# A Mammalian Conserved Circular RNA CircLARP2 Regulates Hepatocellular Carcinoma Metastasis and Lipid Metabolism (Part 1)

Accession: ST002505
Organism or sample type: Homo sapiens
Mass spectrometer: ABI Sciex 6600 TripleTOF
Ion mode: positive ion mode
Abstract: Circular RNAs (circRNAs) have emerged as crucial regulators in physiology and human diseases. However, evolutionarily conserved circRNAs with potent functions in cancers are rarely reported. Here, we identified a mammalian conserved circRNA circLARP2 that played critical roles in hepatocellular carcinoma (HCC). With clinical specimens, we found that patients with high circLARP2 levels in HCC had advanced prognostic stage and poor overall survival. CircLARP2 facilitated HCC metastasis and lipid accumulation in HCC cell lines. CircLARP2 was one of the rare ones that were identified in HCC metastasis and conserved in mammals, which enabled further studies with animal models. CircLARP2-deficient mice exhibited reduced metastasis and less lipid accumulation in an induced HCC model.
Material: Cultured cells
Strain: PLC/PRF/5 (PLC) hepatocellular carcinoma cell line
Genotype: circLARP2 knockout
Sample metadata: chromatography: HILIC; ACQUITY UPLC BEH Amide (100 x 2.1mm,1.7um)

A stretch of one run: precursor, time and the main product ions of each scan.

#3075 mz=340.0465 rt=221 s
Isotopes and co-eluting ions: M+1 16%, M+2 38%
71.041 (100)
73.032 (42)
88.059 (42)
90.056 (11)
99.022 (11)
105.087 (21)
177.039 (21)
179.042 (21)
181.040 (21)

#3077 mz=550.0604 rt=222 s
71.035 (67)
88.060 (67)
120.077 (33)
121.089 (33)
177.043 (100)
179.045 (67)
283.044 (100)
285.039 (67)
336.045 (67)
336.060 (67)
338.062 (67)
391.049 (67)
444.067 (100)
497.037 (100)

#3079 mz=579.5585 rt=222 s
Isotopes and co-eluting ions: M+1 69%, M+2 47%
165.093 (100)
276.125 (100)
311.562 (100)

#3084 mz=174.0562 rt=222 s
56.046 (50)
56.054 (50)
61.013 (100)
72.081 (50)
81.043 (50)
104.050 (50)
128.044 (50)
130.068 (100)
132.047 (50)
157.073 (100)

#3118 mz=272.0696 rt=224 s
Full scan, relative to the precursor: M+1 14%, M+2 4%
98.005 (28)
111.053 (28)
112.020 (28)
116.016 (28)
120.069 (38)
123.056 (28)
124.020 (28)
126.038 (28)
135.060 (28)
137.077 (38)
141.048 (28)
143.025 (53)
152.010 (28)
153.053 (100)

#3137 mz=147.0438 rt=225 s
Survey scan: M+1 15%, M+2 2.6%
56.047 (28)
65.038 (41)
84.079 (69)
91.058 (100)
107.050 (14)
119.049 (28)
119.061 (28)

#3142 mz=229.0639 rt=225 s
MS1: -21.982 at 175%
58.995 (8)
84.078 (41)
84.083 (25)
93.060 (16)
109.079 (16)
111.090 (41)
126.037 (25)
137.997 (16)
139.085 (100)
141.104 (16)
165.065 (16)
183.078 (41)
212.068 (16)
212.081 (16)

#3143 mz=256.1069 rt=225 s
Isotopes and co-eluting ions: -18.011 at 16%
56.049 (8)
91.051 (20)
92.058 (12)
93.065 (8)
109.065 (8)
119.049 (26)
120.046 (12)
121.054 (8)
123.041 (20)
123.052 (8)
136.076 (100)
137.077 (91)
138.079 (58)
211.081 (12)

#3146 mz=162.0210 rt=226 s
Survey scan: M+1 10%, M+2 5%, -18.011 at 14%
58.994 (100)

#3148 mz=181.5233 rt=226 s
54.983 (22)
54.989 (11)
77.036 (11)
78.033 (11)
80.047 (11)
91.055 (11)
95.048 (11)
98.973 (100)
109.073 (11)
119.045 (11)
119.054 (11)
119.077 (11)
123.044 (22)
135.094 (11)

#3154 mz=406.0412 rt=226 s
76.018 (20)
84.048 (20)
86.097 (20)
124.997 (20)
182.066 (20)
182.084 (20)
184.065 (80)
185.075 (20)
212.114 (40)
229.147 (20)
295.085 (20)
301.002 (20)
318.024 (100)
347.011 (40)

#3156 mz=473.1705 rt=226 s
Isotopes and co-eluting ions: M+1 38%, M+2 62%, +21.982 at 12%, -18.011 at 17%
280.125 (67)
295.102 (33)
297.136 (33)
325.133 (67)
326.124 (33)
339.148 (33)
367.115 (33)
381.145 (33)
385.147 (100)
385.158 (33)
431.160 (33)
431.186 (33)
